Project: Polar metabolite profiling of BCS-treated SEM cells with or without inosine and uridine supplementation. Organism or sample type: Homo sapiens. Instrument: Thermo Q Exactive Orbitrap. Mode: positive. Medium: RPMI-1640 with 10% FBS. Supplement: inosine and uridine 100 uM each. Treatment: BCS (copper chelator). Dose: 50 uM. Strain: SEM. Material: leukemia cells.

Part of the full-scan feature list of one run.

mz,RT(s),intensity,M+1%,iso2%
795.569,123,4.5e5,-,-
557.680,124,8.0e5,-,-
426.306,124,7.8e5,-,-
475.088,124,7.1e5,-,-
556.870,124,6.8e5,-,-
963.626,124,6.5e5,-,-
827.503,124,6.4e5,-,-
470.332,124,5.7e5,-,-
622.407,124,5.5e5,-,-
705.526,124,5.3e5,-,-
368.263,124,5.3e5,-,-
747.529,124,5.0e5,-,-
647.414,125,7.7e5,-,-
445.288,125,7.2e5,-,-
550.351,125,6.1e5,-,-
538.520,125,5.4e5,-,-
680.478,125,4.8e5,-,-
956.561,126,7.8e5,-,-
272.222,126,7.7e5,-,-
913.539,126,6.6e5,-,-
438.971,126,5.9e5,-,-
630.387,126,5.6e5,-,-
74.711,126,5.5e5,-,-
502.041,126,5.3e5,-,-
740.522,126,5.3e5,-,-
457.304,126,4.6e5,-,-
572.333,126,4.6e5,-,-
390.732,127,9.0e5,-,-
370.279,127,6.8e5,-,-
601.372,127,6.5e5,-,-
72.265,127,6.0e5,-,-
254.211,127,5.8e5,-,-
872.993,127,5.8e5,-,-
783.978,127,4.8e5,-,-
258.206,127,4.8e5,-,-
77.157,128,5.1e5,-,-
355.721,129,8.8e5,-,-
412.745,129,6.6e5,-,-
828.515,129,6.5e5,-,-
369.221,129,5.5e5,-,-
277.200,129,5.5e5,-,-
289.237,129,4.9e5,-,-
163.148,129,4.7e5,-,-
181.159,129,4.3e5,-,-
469.293,131,8.3e5,-,-
315.122,131,8.2e5,-,-
302.243,131,7.6e5,-,-
225.196,131,6.1e5,-,-
227.164,131,5.0e5,-,-
211.169,131,4.9e5,-,-
81.825,131,4.2e5,-,-
700.570,131,4.0e5,-,-
607.874,132,6.8e5,-,-
335.222,132,6.6e5,-,-
72.041,132,6.4e5,-,-
348.722,132,6.2e5,-,-
76.933,132,5.7e5,-,-
452.277,133,6.4e5,-,-
276.195,133,5.4e5,-,-
357.737,133,5.2e5,-,-
332.149,133,5.1e5,-,-
225.148,133,5.0e5,-,-
357.087,133,4.4e5,-,-
333.206,134,7.3e5,-,-
239.128,134,5.6e5,-,-
205.086,134,5.1e5,-,-
192.138,134,5.0e5,-,-
348.064,134,4.9e5,-,-
184.170,135,7.2e5,-,-
255.185,135,7.0e5,-,-
166.159,135,5.4e5,-,-
453.041,135,3.4e5,-,-
730.572,135,3.4e5,-,-
295.211,136,8.5e5,-,-
243.099,136,7.6e5,-,-
211.096,136,7.2e5,-,-
214.180,137,8.9e5,-,-
219.057,137,7.7e5,-,-
163.133,137,5.5e5,-,-
193.159,137,4.6e5,-,-
776.579,137,4.5e5,-,-
123.080,137,4.2e5,-,-
618.401,137,4.1e5,-,-
798.597,137,3.8e5,-,-
771.606,137,3.7e5,-,-
617.396,137,3.4e5,-,-
583.051,137,3.3e5,-,-
201.160,139,8.6e5,-,-
229.199,139,7.6e5,-,-
170.154,139,6.5e5,-,-
237.169,139,6.4e5,-,-
411.222,139,5.9e5,-,-
258.170,140,8.8e5,-,-
367.195,140,6.2e5,-,-
402.233,140,5.8e5,-,-
327.201,140,4.8e5,-,-
455.248,140,3.8e5,-,-
674.286,140,3.7e5,-,-
762.524,140,3.5e5,-,-
556.870,140,3.5e5,-,-
